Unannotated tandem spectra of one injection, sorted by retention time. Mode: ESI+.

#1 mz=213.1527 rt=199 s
(77.0441 3), (79.0602 15), (81.0778 4), (83.0565 5), (91.0597 12), (93.0750 25), (95.0535 5), (95.0906 4), (97.0709 4), (105.0497 8), (105.0756 5), (107.0904 17), (133.1055 11), (135.1218 100), (136.1250 6), (149.1370 7), (151.1170 3), (195.0955 5)

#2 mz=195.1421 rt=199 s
(67.0606 4), (79.0602 17), (81.0771 5), (91.0602 15), (93.0752 25), (95.0550 6), (105.0486 8), (105.0747 14), (107.0539 9), (107.0907 20), (129.0571 11), (133.0507 7), (133.1066 16), (135.0492 12), (135.1217 100), (147.0684 15), (149.1370 5), (174.9920 9)

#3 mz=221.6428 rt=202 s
(72.0879 3), (77.0454 1), (79.0607 1), (95.0549 1), (100.0823 2), (105.0501 4), (107.0544 100), (108.0579 7), (116.0548 6), (121.0690 5), (134.0647 9), (144.0490 14), (148.0441 6), (149.0642 3), (162.0596 77), (163.0624 7), (206.1220 21), (207.1243 2)

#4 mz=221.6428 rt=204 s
(72.0876 4), (84.0857 1), (95.0557 2), (100.0804 3), (105.0496 4), (107.0544 100), (108.0586 6), (112.1174 2), (116.0543 5), (121.0701 3), (134.0647 9), (144.0496 14), (148.0443 4), (149.0647 4), (162.0597 70), (163.0618 5), (206.1218 23), (207.1255 3)

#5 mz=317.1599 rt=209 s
(86.1019 9), (110.0763 8), (120.0865 13), (130.0711 4), (136.0822 6), (147.1181 4), (157.1389 5), (159.0961 7), (162.0619 4), (170.0650 4), (175.0871 3), (187.1003 4), (200.0844 3), (202.1012 4), (245.1397 100), (246.1434 11), (287.0491 8), (317.1599 96)

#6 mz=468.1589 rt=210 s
(72.0881 3), (107.0541 4), (120.0857 3), (137.0650 9), (147.0489 4), (205.1373 4), (206.1219 54), (207.1234 3), (235.1487 5), (236.1317 24), (250.1474 8), (277.1958 5), (294.2226 3), (306.2213 3), (307.2052 6), (324.2306 6), (455.2564 21), (468.1594 100)

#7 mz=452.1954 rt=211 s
(70.0723 13), (86.1019 26), (120.0848 21), (126.0962 29), (159.1178 55), (169.1391 20), (187.1126 22), (188.0384 14), (197.1348 13), (220.1371 14), (239.1794 100), (240.1823 14), (260.0585 13), (272.1390 11), (273.1717 22), (291.2095 12), (299.1858 46), (452.1931 91)

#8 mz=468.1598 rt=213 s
(86.1017 9), (107.0547 9), (120.0850 12), (136.0815 10), (137.0644 19), (159.0959 7), (173.1330 7), (177.0579 11), (206.1214 100), (236.1312 42), (250.1471 19), (277.1942 8), (279.1737 7), (294.2215 7), (307.2054 8), (324.2314 9), (455.2576 39), (468.1593 82)

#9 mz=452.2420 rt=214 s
(86.1023 11), (100.0814 39), (120.0861 9), (126.0962 4), (146.0861 100), (147.0889 7), (156.0712 12), (159.1183 4), (166.0912 4), (169.1380 4), (180.1065 6), (213.1642 8), (239.1807 7), (241.1583 7), (259.1697 22), (260.1717 4), (279.1735 4), (299.1866 4)

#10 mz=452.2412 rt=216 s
(86.1026 10), (100.0812 29), (120.0860 13), (126.0962 4), (136.0805 4), (146.0858 100), (147.0890 7), (156.0710 5), (159.0958 5), (159.1184 5), (180.1062 4), (213.1644 5), (239.1783 5), (259.1690 19), (347.1311 6), (365.1427 5), (377.1808 4), (449.2026 4)

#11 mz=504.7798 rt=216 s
(86.1024 19), (110.0765 18), (120.0871 13), (137.0647 28), (179.0742 8), (183.1185 10), (188.0759 10), (201.1275 9), (205.1012 8), (229.1591 17), (236.1321 100), (237.1357 18), (250.1473 17), (279.1371 11), (307.2049 9), (485.2671 31), (486.2688 10), (502.2930 48)

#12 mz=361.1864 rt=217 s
(86.1021 2), (107.0537 2), (110.0768 3), (120.0858 5), (130.0703 2), (132.0874 2), (136.0806 3), (149.0664 2), (158.0935 2), (159.0967 3), (170.0659 2), (175.1240 3), (231.1255 3), (235.1161 2), (289.1653 100), (290.1702 13), (303.1801 3), (361.1866 69)

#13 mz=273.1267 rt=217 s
(84.0869 27), (105.0754 4), (107.0538 12), (110.0769 6), (112.1199 4), (119.0920 4), (120.0859 5), (134.0657 4), (135.0486 4), (147.1213 4), (150.0745 6), (155.1233 5), (162.0599 100), (163.0616 7), (184.0111 4), (201.0607 11), (234.9559 6), (273.1277 19)

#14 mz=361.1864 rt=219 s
(86.1027 22), (110.0766 7), (120.0855 11), (121.1055 3), (130.0707 3), (136.0811 5), (137.0666 3), (149.0698 3), (159.0953 3), (159.1208 3), (166.0772 3), (199.1842 3), (200.1905 3), (289.1660 100), (290.1682 13), (291.1746 5), (315.1820 3), (361.1867 73)

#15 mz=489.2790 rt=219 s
(86.1025 44), (98.1022 17), (110.0756 13), (116.0753 30), (120.0865 63), (129.1068 11), (136.0810 19), (145.0663 90), (147.0619 15), (147.1201 11), (171.1537 24), (181.1020 14), (199.1488 100), (200.1505 13), (227.1427 31), (233.1684 17), (263.1430 28), (345.1474 12)

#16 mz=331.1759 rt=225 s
(107.0550 1), (110.0748 1), (120.0858 3), (121.1078 1), (136.0778 1), (137.1024 1), (146.0630 1), (159.1207 1), (173.0762 1), (201.1107 1), (228.0537 1), (251.1853 2), (259.1551 100), (260.1587 9), (261.1620 2), (269.1967 1), (280.0536 2), (331.1760 90)

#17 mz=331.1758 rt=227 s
(105.0754 2), (109.1069 3), (119.0900 3), (137.1018 4), (155.0897 2), (157.1066 3), (159.1219 3), (171.1214 4), (211.1504 3), (241.1988 5), (243.0938 2), (251.1836 5), (259.1553 100), (259.2094 4), (260.1584 10), (269.1939 11), (287.2055 7), (331.1763 98)

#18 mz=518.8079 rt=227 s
(86.1021 58), (116.0757 42), (118.0909 26), (120.0862 100), (129.1072 25), (130.0926 25), (140.0762 41), (147.1175 52), (183.1538 21), (211.1489 60), (231.1755 27), (233.1692 29), (239.1431 28), (243.0921 24), (260.2003 30), (263.1435 34), (270.1468 21), (329.1299 23)

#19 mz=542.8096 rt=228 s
(72.0871 35), (86.1020 42), (110.0761 29), (116.0746 26), (120.0855 100), (136.0817 62), (147.1175 38), (159.0978 30), (169.1021 28), (171.1532 81), (180.1052 38), (199.1483 26), (206.1216 26), (215.1428 25), (239.1796 72), (263.1410 30), (267.1770 28), (279.1372 49)

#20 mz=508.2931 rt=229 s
(86.1028 63), (110.0759 51), (115.0916 38), (120.0859 100), (129.1070 29), (136.0822 31), (143.0877 47), (201.1284 34), (215.1373 28), (229.1600 56), (249.1273 38), (260.0605 37), (277.1229 43), (331.2090 42), (357.2289 78), (376.1439 29), (419.1743 30), (434.1828 32)

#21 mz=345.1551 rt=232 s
(85.0338 7), (91.0604 7), (105.0759 7), (107.0914 5), (110.0750 14), (120.0886 6), (137.0636 6), (137.1387 8), (144.0842 6), (160.0798 6), (240.1051 8), (273.1344 100), (274.1326 7), (287.1476 11), (299.1077 17), (309.0900 12), (327.1031 8), (345.1538 80)

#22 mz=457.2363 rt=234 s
(70.0711 10), (86.1022 18), (107.0545 24), (120.0862 8), (126.0964 27), (136.0806 10), (143.1240 16), (144.1063 30), (187.1496 11), (199.1842 14), (206.1217 100), (207.1247 18), (229.1588 63), (251.1415 7), (291.1757 16), (292.1571 25), (309.1845 53), (310.1877 12)

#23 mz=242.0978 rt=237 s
(94.0466 9), (107.0538 5), (122.0414 15), (137.0650 100), (138.0678 13), (150.0700 8), (160.9958 20), (174.0496 4), (179.0055 34), (197.0164 38), (198.0239 5), (198.0696 4), (210.0248 5), (211.0306 9), (211.0796 7), (215.0267 32), (229.0899 10), (242.0957 7)

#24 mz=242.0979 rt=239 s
(94.0473 9), (107.0535 15), (110.0765 7), (122.0410 16), (137.0647 100), (159.1207 7), (160.9949 26), (172.0902 17), (174.0464 7), (179.0071 25), (180.0134 7), (187.0804 7), (197.0197 40), (198.0211 9), (198.0748 11), (211.0302 8), (215.0264 24), (229.0884 15)

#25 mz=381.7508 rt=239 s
(86.1023 17), (103.0595 8), (116.0765 5), (120.0858 100), (121.0890 8), (156.1178 5), (158.1002 8), (175.1238 24), (176.1128 20), (186.0954 5), (187.1484 18), (199.1847 15), (215.1437 7), (221.1331 9), (227.1807 5), (271.1808 11), (288.2055 7), (379.2117 8)

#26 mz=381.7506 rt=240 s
(86.1018 26), (91.0594 7), (103.0601 7), (120.0862 100), (121.0896 11), (158.0995 10), (159.0959 11), (175.1238 14), (176.1105 16), (187.1499 22), (199.1855 17), (215.1428 9), (221.1326 8), (271.1797 14), (307.1555 7), (379.1749 9), (379.2124 21), (380.2146 7)

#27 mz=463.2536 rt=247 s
(86.1020 5), (110.0762 9), (120.0859 6), (126.0274 3), (133.0368 2), (147.1185 3), (150.0639 5), (156.0822 11), (183.1532 3), (192.1047 4), (294.1815 2), (326.1727 5), (344.1778 7), (391.2325 95), (392.2345 19), (393.2326 2), (425.2428 2), (463.2525 100)

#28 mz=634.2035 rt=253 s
(500.2181 1), (504.2308 1), (518.2282 4), (519.2303 1), (520.2717 2), (522.2510 3), (534.2196 6), (535.2245 2), (536.2370 100), (537.2415 31), (538.2382 9), (539.2393 2), (540.2300 1), (552.2296 1), (554.2469 11), (555.2518 3)

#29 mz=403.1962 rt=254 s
(86.1031 3), (93.0757 2), (120.0883 2), (133.1054 2), (145.1066 2), (213.1656 2), (273.1364 5), (273.1710 9), (274.1711 2), (331.1762 100), (332.1790 21), (333.1768 2), (345.1909 13), (346.1953 2), (348.2994 2), (357.1642 3), (401.2827 2), (403.1976 96)

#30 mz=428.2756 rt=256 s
(85.0340 15), (109.1058 12), (111.0851 11), (120.0865 9), (121.1062 15), (131.0763 24), (133.1040 8), (147.1213 17), (149.1376 51), (150.1403 9), (151.1167 9), (159.0965 17), (170.0668 9), (205.1632 22), (223.1733 21), (361.2238 87), (384.2758 100), (385.2806 34)

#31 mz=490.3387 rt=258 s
(85.0347 10), (86.1023 11), (120.0852 11), (133.1069 4), (144.1072 8), (147.1202 3), (185.1691 12), (213.1646 10), (233.1688 9), (247.2085 3), (265.2200 9), (275.2049 10), (279.1758 6), (293.2138 19), (294.2181 5), (345.1503 4), (377.2352 4), (490.3393 100)

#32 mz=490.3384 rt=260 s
(85.0338 17), (86.1015 16), (107.0905 9), (109.1060 9), (110.0756 11), (116.0752 25), (120.0859 43), (185.1691 16), (213.1632 14), (233.1695 31), (261.1634 14), (265.2193 13), (275.2070 15), (293.2133 26), (349.1719 13), (367.1849 11), (487.2612 8), (490.3398 100)

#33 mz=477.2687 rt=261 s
(81.0766 2), (85.0339 7), (95.0897 2), (109.1057 2), (144.1064 4), (229.0795 2), (261.2245 2), (279.2364 5), (333.1772 2), (351.1868 5), (352.1903 3), (369.1958 4), (405.2484 73), (406.2517 19), (407.2544 2), (433.1627 2), (475.2577 2), (477.2700 100)

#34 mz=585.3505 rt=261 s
(137.0655 4), (157.1020 11), (169.1382 5), (175.1246 3), (185.0962 10), (197.1325 3), (271.1794 3), (312.1588 6), (343.1684 100), (344.1728 8), (399.1899 6), (442.2713 2), (464.2197 4), (465.2263 3), (466.2354 5), (467.2405 3), (488.3203 3), (559.3576 5)

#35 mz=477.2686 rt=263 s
(85.0358 4), (95.0922 2), (109.1073 3), (120.0869 3), (121.1075 2), (126.0299 2), (137.0648 2), (144.1097 2), (279.2325 2), (347.2085 3), (351.1873 5), (352.1947 2), (369.1992 4), (399.1189 2), (405.2480 76), (406.2515 19), (475.2653 4), (477.2683 100)

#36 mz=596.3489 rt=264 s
(271.1473 1), (285.1630 1), (337.2558 3), (343.1686 48), (344.1754 100), (345.1780 34), (346.1812 4), (462.2696 6), (463.2728 2), (468.2512 19), (469.2578 19), (470.2649 12), (471.2690 3), (593.3340 33), (594.3378 18), (596.3527 2)

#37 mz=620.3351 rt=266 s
(148.0092 51), (206.1220 94), (207.1220 24), (277.1950 73), (373.1801 45), (395.2596 35), (454.2737 74), (455.2721 28), (466.2361 100), (467.2420 57), (468.2530 26), (472.2842 61), (473.2876 22), (484.2514 48), (502.2620 53), (520.2716 59), (591.3178 46), (620.3389 29)

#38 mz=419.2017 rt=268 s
(106.0565 5), (120.0865 6), (191.0668 16), (209.0749 9), (231.0950 11), (249.1047 18), (273.1700 33), (274.1714 6), (289.1355 12), (294.1442 9), (295.1453 10), (307.1481 23), (345.1909 100), (346.1980 16), (347.1784 39), (348.1833 10), (417.2125 61), (419.2014 54)

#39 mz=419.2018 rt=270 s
(110.0780 13), (133.1101 12), (180.1085 11), (209.0787 10), (249.1054 25), (273.1683 36), (289.1324 19), (295.1473 18), (307.1480 34), (345.1919 100), (346.1912 17), (347.1789 49), (348.1898 12), (401.2319 11), (416.3385 37), (417.2154 70), (417.3409 22), (419.2039 58)

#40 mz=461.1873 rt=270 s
(120.0872 18), (130.0577 12), (137.0648 29), (152.0649 12), (187.1479 12), (228.0516 23), (250.1495 12), (304.1938 14), (307.0976 12), (323.1220 13), (364.1465 19), (372.1529 13), (372.6502 48), (373.1520 24), (384.1532 19), (393.1637 12), (459.2390 21), (461.1852 100)

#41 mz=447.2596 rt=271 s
(110.0767 6), (120.0854 3), (124.0808 3), (133.0343 3), (134.0322 4), (136.0668 4), (137.0639 6), (140.1132 3), (156.0814 6), (159.1216 4), (253.1984 3), (351.1885 3), (369.1982 3), (375.2385 100), (376.2421 24), (395.2992 3), (445.2354 4), (447.2589 92)

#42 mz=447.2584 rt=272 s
(95.0900 2), (110.0766 3), (124.0813 2), (134.0308 3), (136.0669 2), (137.0641 1), (140.1091 1), (149.0993 1), (156.0804 2), (253.1989 2), (293.2127 1), (317.1963 2), (351.1877 2), (375.2380 100), (376.2401 19), (377.2431 2), (445.2568 3), (447.2584 86)

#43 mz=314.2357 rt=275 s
(81.0770 4), (85.0343 100), (86.0367 5), (93.0758 4), (95.0903 4), (97.0696 6), (107.0911 6), (109.1062 12), (110.0758 4), (131.0900 4), (135.1225 8), (144.1070 15), (153.1325 19), (154.1366 5), (171.1260 4), (188.1006 4), (255.1611 17), (314.2368 32)

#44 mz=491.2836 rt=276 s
(120.0852 2), (209.1364 2), (233.1684 3), (247.0896 1), (333.1767 1), (351.1858 3), (351.2357 1), (361.2254 1), (367.1815 2), (369.1970 5), (370.2001 1), (419.2642 66), (420.2673 16), (421.2675 1), (488.3080 1), (489.2500 3), (489.3207 2), (491.2841 100)

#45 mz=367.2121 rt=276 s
(103.0594 5), (119.0929 5), (120.0882 12), (131.0904 6), (133.0346 5), (135.0880 5), (137.0641 5), (145.1036 6), (147.0822 5), (151.0809 8), (157.1038 5), (159.1217 7), (165.0973 5), (191.1096 5), (263.0860 6), (365.1979 12), (365.2359 15), (367.2119 100)

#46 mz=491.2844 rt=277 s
(180.1065 1), (209.1354 1), (233.1691 2), (247.0900 1), (261.1616 1), (287.1692 1), (349.1695 1), (351.1862 4), (361.2254 1), (367.1306 3), (368.1362 2), (369.1993 3), (419.2632 77), (420.2674 16), (421.2733 3), (489.2489 3), (489.3214 2), (491.2849 100)

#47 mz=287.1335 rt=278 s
(81.0776 7), (85.0347 73), (91.0590 8), (93.0739 7), (105.0734 10), (121.1070 8), (129.0801 7), (144.1072 17), (147.1219 12), (148.0507 7), (162.1178 61), (163.9749 37), (181.9836 100), (199.9940 84), (218.0041 20), (254.0069 7), (264.0282 7), (271.1284 7)

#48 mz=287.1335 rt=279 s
(81.0732 7), (84.0841 7), (85.0339 47), (93.0754 7), (95.0921 7), (105.0749 6), (119.0895 13), (121.1055 9), (144.1053 17), (147.1223 11), (162.1164 32), (163.9733 34), (181.9828 58), (199.9941 100), (203.1085 15), (218.0032 17), (253.1174 7), (255.0116 7)

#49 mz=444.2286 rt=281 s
(72.0870 6), (85.0352 5), (95.0916 5), (121.1054 5), (137.0641 100), (138.0676 11), (138.0951 6), (177.0566 4), (206.1248 5), (219.0670 4), (243.2144 12), (250.1480 22), (267.1730 16), (290.1360 4), (351.0856 12), (375.2383 16), (389.2560 5), (415.2286 4)

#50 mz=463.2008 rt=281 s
(109.1060 8), (110.0751 9), (121.1070 10), (136.0689 8), (137.0623 12), (147.1207 9), (149.1370 8), (152.0605 15), (156.0818 13), (225.1646 13), (243.2139 9), (328.1080 14), (331.2118 11), (389.2171 57), (390.2155 11), (391.2201 8), (403.2281 9), (461.2399 100)

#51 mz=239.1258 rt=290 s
(105.0442 18), (114.0507 13), (115.0114 30), (125.0593 22), (131.0067 19), (133.0218 24), (133.0558 9), (134.0646 31), (145.0748 20), (151.0329 19), (154.0802 97), (173.0575 9), (174.0952 100), (189.0508 14), (191.0620 28), (203.1170 40), (207.0576 11), (209.0736 32)

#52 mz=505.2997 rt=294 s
(95.0918 1), (100.0808 1), (133.1062 1), (159.1212 1), (161.1369 1), (165.0939 1), (225.1687 1), (245.1610 1), (355.2668 5), (356.2708 1), (373.2757 1), (375.2365 1), (433.2794 61), (434.2825 16), (435.2819 2), (502.3022 1), (503.2965 4), (505.3007 100)

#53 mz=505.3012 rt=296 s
(105.0765 1), (133.1064 2), (145.1071 1), (165.0964 1), (173.1359 2), (275.2053 1), (355.2671 5), (356.2678 1), (373.2767 1), (433.2798 31), (434.2812 7), (435.2869 1), (447.2964 6), (448.2973 2), (502.2406 1), (502.2805 1), (503.2977 9), (505.2999 100)

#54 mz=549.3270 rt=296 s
(133.1055 1), (137.0649 1), (355.2678 1), (381.3189 2), (399.3275 2), (417.3414 1), (430.3116 2), (453.3002 1), (455.3139 4), (456.3188 1), (477.3061 36), (478.3070 9), (479.3134 1), (491.3155 1), (546.3134 2), (547.3286 9), (547.3613 13), (549.3266 100)

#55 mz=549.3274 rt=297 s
(145.1038 1), (177.0597 1), (291.1685 1), (381.3207 2), (399.3289 1), (431.3164 1), (455.3145 4), (477.2142 1), (477.3060 31), (478.3085 7), (479.3123 2), (491.3227 1), (529.3240 1), (529.3627 1), (546.3135 3), (547.3273 14), (547.3520 13), (549.3265 100)

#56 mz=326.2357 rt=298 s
(79.0599 8), (86.1023 60), (91.0599 12), (93.0760 19), (105.0746 12), (107.0913 18), (119.0917 8), (131.0908 14), (132.1071 38), (133.1063 43), (135.0847 9), (135.1220 26), (149.1381 24), (151.1166 19), (159.1220 14), (177.1314 17), (225.1330 14), (324.2350 100)

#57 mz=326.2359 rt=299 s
(83.0554 6), (86.1019 39), (91.0596 6), (93.0763 19), (105.0760 10), (107.0900 11), (117.0773 5), (131.0902 9), (132.1069 26), (133.1062 27), (135.1219 14), (149.1379 20), (151.1183 12), (153.1343 6), (159.1216 12), (177.1315 12), (225.1346 7), (324.2350 100)

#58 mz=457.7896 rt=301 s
(85.0337 7), (105.0755 5), (107.0893 5), (131.0751 6), (135.1209 5), (147.1241 5), (159.1217 12), (228.0538 5), (351.1890 4), (355.2672 11), (387.2365 9), (389.2532 100), (390.2591 9), (411.2247 4), (429.2312 7), (431.2635 6), (447.2446 8), (456.2498 5)

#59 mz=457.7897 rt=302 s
(107.0906 5), (109.1052 5), (119.0899 6), (121.1082 7), (133.1068 6), (147.1202 8), (159.1195 8), (161.1373 7), (211.1505 5), (253.2001 5), (351.1860 7), (355.2659 10), (387.2348 8), (389.2527 100), (390.2565 10), (447.2567 6), (448.2412 6), (455.2627 10)

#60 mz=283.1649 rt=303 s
(95.0912 16), (105.0754 26), (121.1059 16), (133.1064 12), (145.1064 12), (147.1203 14), (159.1214 25), (161.1378 11), (187.1082 17), (191.1090 16), (196.0988 15), (197.1121 17), (200.1181 17), (206.1190 38), (215.1229 71), (224.1295 100), (233.1334 27), (269.1106 18)

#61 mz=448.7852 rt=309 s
(81.0767 4), (124.0799 5), (133.1055 7), (147.1207 6), (159.1219 15), (161.1374 8), (173.1374 5), (195.1413 4), (337.2554 5), (355.2658 24), (356.2681 9), (373.2770 5), (411.2207 7), (429.2332 33), (430.2373 9), (437.2770 5), (446.2793 8), (447.2441 100)

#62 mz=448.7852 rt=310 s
(119.0905 5), (124.0814 10), (133.1057 8), (135.1218 8), (138.0964 7), (140.1109 8), (145.1077 7), (147.1220 8), (159.1217 12), (161.1377 5), (253.1938 5), (355.2658 24), (356.2709 8), (411.2233 10), (429.2353 30), (430.2401 9), (446.2748 11), (447.2450 100)

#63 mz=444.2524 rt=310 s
(122.0652 17), (122.1022 3), (124.0809 4), (138.0965 100), (139.0992 12), (140.1121 13), (148.0660 3), (161.1373 4), (207.1541 14), (233.1663 3), (235.1485 8), (251.1797 43), (252.1828 9), (279.1721 7), (355.2666 5), (400.2238 3), (429.2328 6), (444.2525 17)

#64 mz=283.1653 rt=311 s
(95.0917 12), (105.0755 14), (145.1071 12), (147.1198 10), (159.1214 19), (161.1378 11), (181.0951 10), (183.0932 10), (190.0983 11), (196.1002 16), (197.1130 17), (200.1201 12), (203.1075 9), (206.1203 39), (215.1235 74), (224.1290 100), (233.1353 33), (269.1093 11)

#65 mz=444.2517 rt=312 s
(120.0854 6), (122.0652 19), (124.0805 7), (130.0546 7), (138.0960 100), (139.0994 9), (140.1122 9), (147.1218 5), (148.0678 5), (159.1210 5), (207.1532 18), (235.1484 6), (251.1791 46), (252.1819 9), (279.1719 9), (355.2702 6), (429.2345 6), (444.2511 24)

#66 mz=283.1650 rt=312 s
(95.0908 14), (105.0745 17), (107.0909 16), (119.0886 10), (131.0911 10), (133.1065 11), (147.1232 10), (159.1219 18), (187.1101 12), (196.0995 12), (197.1141 12), (203.1055 11), (206.1190 37), (215.1231 72), (224.1287 100), (233.1346 29), (269.1111 10), (271.1234 11)

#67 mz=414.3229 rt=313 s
(81.0766 7), (85.0341 87), (93.0761 6), (95.0906 9), (109.1065 10), (119.0916 12), (121.1067 7), (133.1063 7), (135.1224 9), (144.1064 17), (145.1067 8), (147.1198 9), (159.1197 6), (161.1364 7), (175.1553 6), (221.1586 8), (369.1963 7), (414.3246 100)

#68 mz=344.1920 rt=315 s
(88.0456 4), (95.0902 5), (96.0494 6), (105.0759 5), (107.0904 4), (110.0664 4), (119.0918 4), (121.1069 6), (139.0258 14), (155.1481 16), (222.1898 39), (239.1498 100), (240.1521 13), (240.2003 13), (280.1775 6), (284.1723 5), (298.1904 7), (344.1954 11)

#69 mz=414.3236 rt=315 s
(85.0348 47), (95.0916 17), (109.1055 20), (112.1167 11), (121.1059 14), (133.1070 18), (135.1207 21), (144.1056 12), (145.1067 15), (146.1009 10), (147.1222 17), (159.1224 17), (161.1374 20), (185.1362 12), (199.1523 11), (203.1494 14), (351.1853 11), (414.3253 100)

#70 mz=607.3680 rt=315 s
(166.0902 3), (180.1062 1), (289.1595 2), (299.1431 2), (301.1557 1), (467.2491 3), (468.2159 1), (468.2524 2), (485.2567 5), (535.3483 19), (536.3510 6), (537.3622 1), (565.2175 2), (583.2275 1), (604.3470 1), (605.3207 2), (605.3661 3), (607.3668 100)

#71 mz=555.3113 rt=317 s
(85.0342 10), (105.0753 5), (119.0904 8), (122.0328 6), (130.0549 18), (130.0917 4), (133.1057 6), (144.1066 12), (160.0470 3), (164.0419 7), (189.1684 16), (190.1723 3), (203.1834 3), (243.1496 4), (333.2093 12), (426.2671 4), (553.2967 5), (555.3113 100)

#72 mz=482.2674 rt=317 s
(86.1019 19), (120.0855 9), (132.0865 10), (158.1012 34), (160.0807 12), (169.1385 20), (176.1113 91), (177.1154 12), (188.1478 32), (245.1688 19), (279.1735 9), (289.1942 78), (290.1972 17), (317.1830 30), (335.1918 100), (336.1951 16), (353.2024 72), (354.2053 11)

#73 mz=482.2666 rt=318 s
(86.1019 15), (132.0852 8), (158.1012 27), (160.0807 11), (169.1386 17), (176.1113 77), (177.1146 10), (188.1479 26), (241.1573 8), (245.1687 16), (279.1744 13), (289.1943 70), (290.1973 19), (317.1830 28), (335.1917 100), (336.1959 15), (353.2035 69), (354.2057 12)

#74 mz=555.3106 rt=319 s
(85.0343 18), (105.0731 4), (119.0900 5), (122.0323 6), (130.0546 21), (130.0902 4), (133.1068 6), (144.1056 12), (163.1516 4), (164.0421 4), (183.0698 5), (189.1692 9), (203.1836 5), (277.0953 3), (333.2080 18), (334.2126 6), (553.2958 10), (555.3114 100)

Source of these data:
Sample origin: Mus musculus
Acquired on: impact
This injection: health: healthy; material: feces; treatment: uninfected control; extract: 50% methanol; method: LC-MS C18 positive ESI, maXis Impact; latitude and longitude as deposited: 32.84 N, 117.26 W; infection phase: post; time: day 7 post-infection
